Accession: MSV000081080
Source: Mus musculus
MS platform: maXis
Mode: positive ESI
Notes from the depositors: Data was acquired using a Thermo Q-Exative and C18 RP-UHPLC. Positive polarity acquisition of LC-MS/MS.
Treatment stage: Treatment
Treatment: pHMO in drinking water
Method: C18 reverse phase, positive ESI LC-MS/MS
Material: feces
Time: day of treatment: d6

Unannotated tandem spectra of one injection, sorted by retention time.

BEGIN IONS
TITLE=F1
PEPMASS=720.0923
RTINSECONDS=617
716.404 100
716.733 94
717.068 67
490.264 62
461.240 52
679.392 52
447.246 48
563.316 47
409.221 46
117.081 44
389.210 44
505.283 44
403.205 41
175.117 38
377.172 38
519.278 36
667.353 36
438.240 36
380.207 35
432.226 33
319.139 32
467.262 32
717.402 32
548.293 31
233.152 31
496.275 30
351.191 30
606.833 28
END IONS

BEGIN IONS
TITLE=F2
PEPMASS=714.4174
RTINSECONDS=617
658.372 100
658.037 85
692.063 84
117.080 78
519.277 70
389.211 67
409.224 65
658.713 59
438.242 56
403.206 50
374.190 47
461.741 45
505.285 44
447.247 43
679.393 42
621.358 42
186.106 41
342.186 41
712.397 40
432.231 40
377.175 39
692.734 37
133.074 37
331.177 37
429.238 37
233.153 36
563.315 36
380.205 35
END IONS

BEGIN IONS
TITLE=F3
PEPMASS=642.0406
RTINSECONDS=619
433.226 100
447.240 90
409.217 79
389.205 68
431.728 67
460.244 66
431.226 62
491.258 62
375.190 61
371.194 53
563.311 52
505.274 48
621.344 48
607.330 47
639.103 46
380.198 43
549.296 41
576.314 38
489.260 37
438.239 37
99.071 36
117.078 36
402.210 36
487.266 35
END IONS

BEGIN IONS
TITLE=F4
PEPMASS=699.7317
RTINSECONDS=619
447.239 100
643.690 93
643.358 88
175.112 86
644.024 83
505.273 81
409.219 75
117.078 75
381.193 74
565.288 74
389.207 70
497.261 70
439.227 70
468.246 66
380.200 66
410.208 64
584.316 64
467.247 63
555.297 61
391.185 59
438.236 59
697.373 58
449.218 55
409.718 53
352.174 53
697.711 52
497.762 51
526.277 48
END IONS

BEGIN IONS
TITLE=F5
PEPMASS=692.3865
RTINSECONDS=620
692.387 100
505.272 2
679.380 2
446.233 2
447.239 2
389.206 2
417.215 2
117.078 1
175.113 1
405.198 1
463.236 1
637.332 1
388.193 1
621.340 1
395.204 1
419.210 1
453.239 1
665.364 1
504.268 1
643.691 1
190.878 1
563.307 1
533.288 1
622.346 1
438.236 1
409.220 1
433.227 1
115.063 1
END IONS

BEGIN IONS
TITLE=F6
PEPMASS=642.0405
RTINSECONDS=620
389.204 100
607.333 89
505.274 80
489.263 71
621.345 71
491.262 67
447.240 66
549.292 63
563.315 59
402.211 52
375.191 52
431.226 50
380.197 49
438.238 48
409.219 47
117.079 45
313.161 44
429.238 43
496.268 40
380.705 40
433.228 37
END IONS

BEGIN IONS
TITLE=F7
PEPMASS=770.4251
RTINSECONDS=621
770.426 100
722.067 3
716.058 3
425.207 3
721.402 3
721.727 3
477.235 2
490.261 2
345.175 2
433.219 2
768.094 2
447.237 2
706.727 2
409.215 2
467.249 2
117.078 2
101.087 2
584.812 2
432.218 2
194.100 2
505.255 2
737.410 2
381.193 1
696.398 1
709.388 1
410.208 1
424.216 1
519.776 1
END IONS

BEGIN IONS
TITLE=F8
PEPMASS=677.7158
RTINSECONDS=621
677.715 100
117.077 4
447.241 4
675.613 3
675.363 3
389.204 3
593.322 3
108.074 3
505.282 2
175.112 2
675.113 2
629.021 2
438.234 2
496.268 2
674.861 2
629.365 2
535.290 2
675.868 2
477.254 2
233.149 2
380.203 1
424.227 1
409.216 1
328.168 1
361.179 1
453.240 1
373.195 1
453.740 1
END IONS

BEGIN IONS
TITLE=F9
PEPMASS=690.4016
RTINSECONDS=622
447.241 100
475.253 92
621.344 71
389.205 66
175.114 65
563.312 65
446.234 62
388.199 62
533.284 59
505.277 56
679.380 54
467.257 53
687.379 52
417.714 50
504.267 49
417.217 49
405.200 48
157.106 48
643.694 45
380.201 43
687.044 41
687.715 41
637.338 41
117.078 39
361.185 39
424.225 38
347.163 33
533.792 32
END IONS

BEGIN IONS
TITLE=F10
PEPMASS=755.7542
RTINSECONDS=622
755.755 100
707.398 6
707.064 5
752.752 4
706.729 4
701.716 4
347.167 2
707.724 2
753.412 2
117.080 2
363.167 2
425.215 2
395.203 2
409.218 2
475.754 2
548.282 2
708.057 2
711.375 2
593.322 2
701.380 2
165.084 2
361.185 2
133.070 2
439.726 2
692.722 2
454.223 2
563.313 2
677.382 2
END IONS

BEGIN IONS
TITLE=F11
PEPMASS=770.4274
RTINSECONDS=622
770.429 100
505.274 4
692.381 3
706.729 3
721.738 3
692.717 2
716.389 2
679.389 2
374.186 2
115.060 2
653.335 2
447.234 2
489.771 2
677.365 2
520.259 2
563.307 2
724.050 2
387.192 2
407.183 2
438.243 2
491.268 2
726.094 2
505.757 2
117.075 2
371.193 2
518.282 2
540.796 2
722.069 2
END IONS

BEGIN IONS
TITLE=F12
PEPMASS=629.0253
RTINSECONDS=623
629.026 100
447.245 3
389.207 3
621.350 3
505.279 2
409.223 2
467.257 2
438.240 2
563.318 2
117.080 1
313.166 1
390.204 1
380.205 1
371.200 1
525.294 1
351.187 1
496.276 1
506.284 1
448.251 1
331.171 1
496.778 1
END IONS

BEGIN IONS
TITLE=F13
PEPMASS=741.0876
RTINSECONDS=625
741.088 100
692.393 4
692.728 3
692.059 2
432.224 2
491.262 2
738.425 2
687.372 2
377.177 2
475.758 2
447.243 1
475.250 1
693.059 1
693.396 1
677.724 1
461.239 1
117.081 1
417.218 1
721.405 1
453.748 1
490.269 1
548.293 1
739.071 1
686.715 1
519.279 1
467.259 1
453.242 1
477.250 1
END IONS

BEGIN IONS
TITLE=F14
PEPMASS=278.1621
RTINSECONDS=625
191.066 100
205.079 73
233.109 71
218.086 68
117.058 60
179.068 59
105.060 50
155.069 35
203.066 33
204.072 33
178.059 31
192.073 26
91.045 25
278.161 24
129.056 24
115.044 23
193.081 19
141.055 17
234.112 17
206.081 16
207.097 14
103.043 12
219.093 10
118.065 10
202.054 9
217.080 9
190.058 8
106.066 6
END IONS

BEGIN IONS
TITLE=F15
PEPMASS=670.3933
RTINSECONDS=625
540.296 100
511.283 95
482.261 90
395.212 88
380.203 88
453.243 86
447.248 85
419.219 75
409.222 72
366.191 70
482.766 66
438.240 64
467.255 64
505.280 62
554.327 62
453.748 61
117.077 60
361.183 60
402.218 58
651.358 58
395.712 57
511.780 57
313.166 56
424.223 55
175.113 55
454.247 48
380.711 46
389.214 46
END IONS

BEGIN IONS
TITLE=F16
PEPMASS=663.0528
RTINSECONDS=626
663.051 100
433.239 2
389.212 2
607.343 2
233.150 2
438.248 2
375.202 2
117.080 2
402.721 2
460.252 2
505.292 2
447.246 2
621.353 2
491.268 2
313.169 2
487.277 2
549.307 2
115.065 2
430.237 1
342.190 1
408.213 1
518.292 1
380.206 1
622.356 1
460.762 1
467.264 1
489.277 1
108.075 1
END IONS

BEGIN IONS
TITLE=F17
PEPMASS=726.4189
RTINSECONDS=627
726.419 100
677.721 5
678.060 5
677.388 4
709.411 3
431.232 2
453.243 2
453.751 2
678.391 2
724.082 2
468.261 2
477.258 2
439.731 2
621.352 2
707.070 2
186.104 2
438.251 2
352.185 2
395.208 1
723.410 1
723.751 1
417.226 1
724.408 1
409.223 1
447.246 1
439.238 1
623.342 1
373.198 1
END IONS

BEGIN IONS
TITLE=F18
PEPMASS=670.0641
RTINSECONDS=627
424.227 100
453.245 89
482.266 86
477.259 61
668.389 60
117.078 60
361.184 56
424.731 56
419.217 54
540.305 50
433.244 49
621.356 49
366.195 49
438.744 44
395.206 42
438.243 41
505.286 41
511.283 41
409.736 39
389.210 39
668.118 39
460.254 38
447.249 38
343.177 37
380.722 36
511.788 36
667.344 36
518.286 36
END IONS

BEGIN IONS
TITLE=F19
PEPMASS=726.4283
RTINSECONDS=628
726.428 100
678.064 3
677.732 2
677.397 2
505.287 2
175.119 1
482.270 1
526.291 1
389.216 1
521.291 1
438.251 1
678.402 1
417.233 1
424.236 1
447.252 1
621.362 1
99.073 1
115.064 1
388.207 1
555.320 1
361.188 1
186.110 1
460.263 1
117.084 1
468.258 1
429.241 1
724.108 1
689.638 1
END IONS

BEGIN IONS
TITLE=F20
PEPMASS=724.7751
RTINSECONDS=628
677.397 100
678.068 90
722.088 86
677.734 84
721.414 80
721.753 63
721.086 59
410.220 54
678.400 54
439.244 52
563.324 52
389.216 51
496.284 49
681.378 46
621.362 45
497.281 44
417.222 42
391.200 42
722.417 42
117.083 41
409.234 41
347.173 40
87.037 40
468.257 39
678.743 39
409.731 39
496.787 38
381.200 38
END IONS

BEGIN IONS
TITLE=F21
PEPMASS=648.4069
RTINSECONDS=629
648.407 100
447.269 4
621.384 4
438.266 3
563.345 3
496.805 3
108.078 3
467.782 3
409.247 3
389.232 3
313.177 2
380.225 2
467.277 2
506.314 2
175.123 2
115.072 2
629.398 2
117.084 2
583.355 2
233.165 2
331.188 2
505.309 2
496.300 2
380.722 1
387.206 1
322.191 1
411.237 1
351.201 1
END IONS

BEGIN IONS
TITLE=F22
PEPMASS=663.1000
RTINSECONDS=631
663.100 100
438.277 2
505.318 2
447.281 2
607.383 2
389.242 2
402.249 1
433.266 1
491.299 1
489.301 1
621.405 1
409.256 1
431.266 1
563.359 1
373.222 1
460.285 1
547.348 1
375.227 1
467.298 1
438.778 1
233.167 1
409.758 1
317.188 1
496.313 1
END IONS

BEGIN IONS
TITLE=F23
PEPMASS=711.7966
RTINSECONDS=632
711.797 100
438.277 2
663.437 2
389.241 2
663.091 2
447.282 2
695.448 2
504.316 2
533.342 1
388.233 1
475.290 1
395.244 1
489.301 1
505.321 1
433.266 1
347.198 1
637.391 1
475.790 1
330.189 1
662.767 1
709.448 1
563.361 1
409.261 1
663.776 1
710.230 1
380.238 1
579.358 1
446.271 1
END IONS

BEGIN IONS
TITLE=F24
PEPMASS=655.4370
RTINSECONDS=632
433.267 100
375.226 93
389.244 91
489.308 89
402.250 86
431.267 79
117.088 78
373.232 77
380.236 72
115.071 70
467.297 66
505.319 64
371.227 63
438.279 62
460.288 61
344.207 60
518.328 57
563.358 53
364.221 51
607.383 51
438.777 50
233.167 48
313.190 47
653.653 45
351.218 41
496.315 41
175.131 41
299.177 41
END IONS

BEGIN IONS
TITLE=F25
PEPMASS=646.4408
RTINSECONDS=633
447.282 100
505.322 83
409.258 81
467.298 81
389.242 79
380.238 73
563.365 69
621.401 68
371.236 63
117.089 62
525.337 62
438.277 58
554.354 47
331.200 41
390.245 40
496.318 40
409.761 39
438.780 36
313.191 36
175.130 34
186.120 34
643.419 33
322.199 32
496.819 31
115.073 31
END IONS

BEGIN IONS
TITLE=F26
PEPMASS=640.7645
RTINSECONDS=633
438.280 100
409.258 91
389.244 87
447.284 84
467.800 78
380.239 77
467.299 70
505.327 65
496.318 61
351.218 61
117.090 60
621.403 50
525.343 47
438.783 45
525.845 44
175.130 44
554.360 41
371.230 41
409.760 40
313.192 36
233.170 35
603.398 33
157.101 33
380.734 33
342.217 32
496.814 31
331.203 29
448.288 28
END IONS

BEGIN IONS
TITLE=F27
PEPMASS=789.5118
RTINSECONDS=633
789.510 100
741.479 10
740.812 7
741.823 7
712.140 7
741.149 6
593.368 6
621.381 5
735.463 5
767.500 5
511.330 5
191.120 4
711.462 4
297.171 4
663.101 4
726.147 4
788.000 4
233.170 4
115.072 4
712.465 4
117.091 4
740.485 4
596.371 4
679.924 4
526.345 4
711.798 4
785.263 4
662.755 4
END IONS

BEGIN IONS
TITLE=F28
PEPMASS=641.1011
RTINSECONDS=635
438.278 100
409.260 72
505.323 63
467.298 62
351.217 61
447.284 60
380.239 59
389.245 54
409.762 53
621.405 49
496.322 44
313.192 39
438.782 36
467.801 36
331.204 33
117.089 32
496.826 32
371.236 31
525.344 31
175.128 29
342.211 27
563.372 25
429.273 25
466.296 25
497.321 25
197.112 23
273.182 23
157.117 23
END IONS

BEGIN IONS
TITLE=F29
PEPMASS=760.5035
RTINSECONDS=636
760.502 100
712.138 11
711.478 7
711.803 7
175.132 4
395.249 3
726.460 3
712.812 3
133.083 3
460.292 3
438.281 3
682.116 3
648.768 3
712.475 3
381.228 2
405.246 2
697.126 2
352.703 2
87.043 2
461.291 2
391.223 2
201.130 2
648.434 2
504.322 2
511.834 2
569.356 2
191.126 2
117.091 2
END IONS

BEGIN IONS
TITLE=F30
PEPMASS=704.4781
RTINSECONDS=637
648.099 100
648.430 99
648.765 65
649.100 46
475.300 35
446.282 30
351.217 28
702.457 26
504.320 25
447.289 25
417.264 24
409.262 24
405.242 21
701.777 21
117.090 21
419.254 21
682.119 20
562.359 20
504.816 20
682.461 20
591.880 19
417.760 18
702.124 18
467.309 18
702.785 18
191.126 18
388.234 17
347.202 17
END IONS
